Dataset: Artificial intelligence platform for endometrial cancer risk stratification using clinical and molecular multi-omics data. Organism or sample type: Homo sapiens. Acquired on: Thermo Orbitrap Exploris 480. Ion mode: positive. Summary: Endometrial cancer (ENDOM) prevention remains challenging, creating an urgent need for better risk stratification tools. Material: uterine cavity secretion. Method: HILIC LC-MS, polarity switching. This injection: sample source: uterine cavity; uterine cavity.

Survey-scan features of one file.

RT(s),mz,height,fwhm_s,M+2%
419,756.809,1.2e6,20,-
419,130.958,1.2e6,23,-
419,646.793,1.1e6,5,-
419,1034.709,8.4e5,5,-
419,846.743,6.5e5,7,-
419,840.323,6.4e5,5,-
419,78.956,5.9e5,16,-
419,1116.712,5.8e5,5,-
420,634.813,2.0e6,23,-
420,740.778,1.8e6,19,-
420,581.831,1.0e6,6,-
420,863.781,9.6e5,4,-
420,666.791,7.3e5,7,-
420,748.793,6.0e5,4,-
420,496.901,5.0e5,14,-
420,868.868,9.6e5,4,-
420,858.748,6.6e5,5,-
421,352.888,2.6e6,5,-
421,458.852,1.9e6,5,-
421,574.936,1.7e6,5,-
421,102.091,1.6e6,13,-
421,580.848,1.4e6,5,-
421,270.885,1.3e6,5,-
421,656.940,1.3e6,5,-
421,638.889,1.2e6,5,-
421,686.812,7.0e5,5,-
421,974.830,5.9e5,3,-
421,799.763,5.4e5,6,-
421,464.830,5.0e5,4,-
421,705.779,4.9e5,3,-
422,204.913,4.1e6,6,-
422,434.891,3.3e6,5,-
422,516.894,3.1e6,6,-
422,450.922,2.6e6,6,-
422,556.886,1.7e6,5,-
422,166.916,1.7e6,5,-
422,680.902,1.7e6,5,-
422,622.859,1.7e6,5,-
422,704.864,1.6e6,4,-
422,376.849,1.4e6,5,-
